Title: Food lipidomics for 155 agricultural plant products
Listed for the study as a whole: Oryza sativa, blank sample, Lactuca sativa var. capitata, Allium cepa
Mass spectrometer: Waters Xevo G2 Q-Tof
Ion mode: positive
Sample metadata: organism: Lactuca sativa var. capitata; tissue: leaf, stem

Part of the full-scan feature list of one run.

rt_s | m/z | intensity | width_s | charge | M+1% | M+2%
479 | 879.7205 | 2.6e2 | 7 | - | - | -
480 | 829.7006 | 9.5e2 | 8 | 1 | 81 | -
480 | 1037.8703 | 2.4e2 | 9 | - | - | -
481 | 782.5768 | 4.1e2 | 13 | - | - | -
481 | 279.1723 | 3.3e2 | 9 | - | - | -
482 | 693.4737 | 1.0e3 | 5 | - | - | -
482 | 169.1315 | 4.8e2 | 7 | - | - | -
484 | 695.4684 | 1.0e3 | 8 | 1 | 42 | -
484 | 782.7199 | 8.2e2 | 7 | 1 | 36 | -
484 | 646.6396 | 6.0e2 | 7 | - | - | -
484 | 149.9313 | 5.3e2 | 5 | - | - | -
484 | 701.6713 | 3.9e2 | 5 | - | - | -
484 | 630.6040 | 3.6e2 | 7 | - | - | -
484 | 774.7048 | 3.3e2 | 5 | - | - | -
484 | 139.1189 | 2.9e2 | 5 | - | - | -
484 | 903.7246 | 2.5e2 | 5 | - | - | -
485 | 171.1500 | 5.9e2 | 13 | - | - | -
485 | 608.6236 | 3.8e2 | 5 | - | - | -
486 | 774.6954 | 3.0e2 | 6 | - | - | -
486 | 392.2906 | 6.2e2 | 5 | - | - | -
486 | 821.7293 | 6.0e2 | 3 | - | - | -
486 | 125.1065 | 3.8e2 | 6 | - | - | -
486 | 429.3794 | 3.2e2 | 9 | - | - | -
486 | 338.3405 | 3.0e2 | 7 | - | - | -
486 | 927.7490 | 2.4e2 | 5 | - | - | -
487 | 893.5264 | 4.0e2 | 9 | - | - | -
487 | 592.5864 | 2.7e2 | 6 | - | - | -
487 | 966.8205 | 2.5e2 | 9 | - | - | -
487 | 699.6299 | 1.0e3 | 1 | - | - | -
487 | 829.7269 | 8.5e2 | 3 | - | - | -
487 | 808.7261 | 7.4e2 | 3 | - | - | -
487 | 690.4949 | 5.1e2 | 5 | - | - | -
487 | 683.6510 | 4.7e2 | 6 | - | - | -
487 | 234.0603 | 2.8e2 | 3 | - | - | -
487 | 781.5648 | 2.4e2 | 2 | - | - | -
487 | 830.7143 | 5.2e2 | 3 | - | - | -
487 | 958.8200 | 2.3e2 | 2 | - | - | -
487 | 170.1310 | 9.6e2 | 20 | - | - | -
487 | 773.7005 | 6.5e2 | 2 | - | - | -
487 | 871.5635 | 5.6e2 | 5 | - | - | -
487 | 188.9627 | 5.2e2 | 1 | - | - | -
487 | 684.6382 | 3.9e2 | 2 | - | - | -
487 | 927.8085 | 3.0e2 | 5 | - | - | -
488 | 925.7983 | 8.5e2 | 3 | - | - | -
488 | 910.7532 | 7.6e2 | 2 | - | - | -
488 | 536.4484 | 6.5e2 | 5 | - | - | -
488 | 954.8053 | 5.7e2 | 2 | - | - | -
488 | 1068.3255 | 3.3e2 | 6 | - | - | -
488 | 759.5753 | 2.5e2 | 2 | - | - | -
488 | 149.9339 | 6.6e2 | 1 | - | - | -
488 | 190.9608 | 6.4e2 | 4 | - | - | -
488 | 889.7235 | 5.5e2 | 1 | - | - | -
488 | 963.8185 | 5.5e2 | 12 | - | - | -
488 | 870.7337 | 5.3e2 | 3 | - | - | -
488 | 592.6096 | 4.0e2 | 9 | - | - | -
488 | 759.5547 | 3.9e2 | 2 | - | - | -
488 | 912.7779 | 3.6e2 | 2 | - | - | -
488 | 139.1235 | 3.3e2 | 3 | - | - | -
488 | 167.0393 | 2.7e2 | 10 | - | - | -
488 | 771.5170 | 2.6e2 | 1 | - | - | -
488 | 947.7437 | 2.5e2 | 3 | - | - | -
488 | 691.5051 | 2.3e2 | 6 | - | - | -
488 | 926.7894 | 1.0e3 | 4 | - | - | -
488 | 149.0247 | 8.3e2 | 5 | - | - | -
488 | 147.9350 | 7.7e2 | 2 | - | - | -
488 | 829.6764 | 6.3e2 | 3 | - | - | -
488 | 429.3700 | 4.6e2 | 4 | - | - | -
488 | 808.7413 | 5.6e2 | 4 | - | - | -
489 | 868.6692 | 4.3e2 | 7 | - | - | -
490 | 917.7974 | 7.9e2 | 7 | - | - | -
490 | 925.8162 | 6.4e2 | 4 | - | - | -
490 | 867.6679 | 3.5e2 | 7 | - | - | -
490 | 861.7558 | 3.3e2 | 10 | - | - | -
490 | 949.8088 | 9.2e2 | 3 | - | - | -
490 | 852.7041 | 8.8e2 | 5 | - | - | -
490 | 976.8473 | 5.5e2 | 6 | 1 | 74 | -
490 | 910.7879 | 4.6e2 | 4 | - | - | -
490 | 1022.8879 | 3.7e2 | 6 | 1 | 74 | 34
491 | 962.8248 | 7.4e2 | 5 | - | - | -
491 | 867.6902 | 5.8e2 | 5 | 1 | 48 | -
491 | 929.7891 | 4.9e2 | 8 | - | - | -
492 | 1002.8873 | 9.0e2 | 6 | - | - | -
492 | 948.7827 | 6.9e2 | 8 | - | - | -
492 | 149.0277 | 4.1e2 | 6 | - | - | -
492 | 958.8344 | 3.3e2 | 5 | - | - | -
492 | 930.8248 | 2.9e2 | 6 | - | - | -
492 | 947.8067 | 2.7e2 | 7 | - | - | -
493 | 990.8580 | 1.0e3 | 5 | - | - | -
494 | 190.9588 | 8.1e2 | 4 | - | - | -
494 | 960.8293 | 5.3e2 | 5 | - | - | -
494 | 714.4952 | 4.2e2 | 6 | - | - | -
494 | 873.5740 | 3.4e2 | 8 | - | - | -
495 | 169.1372 | 7.5e2 | 5 | - | - | -
496 | 1002.8463 | 7.1e2 | 6 | 1 | 70 | -
496 | 758.5731 | 4.8e2 | 8 | - | - | -
496 | 902.7879 | 3.5e2 | 4 | - | - | -
497 | 839.7192 | 4.0e2 | 2 | - | - | -
497 | 279.1528 | 3.8e2 | 5 | - | - | -
497 | 207.1592 | 3.7e2 | 9 | - | - | -
497 | 836.7777 | 4.3e2 | 3 | - | - | -
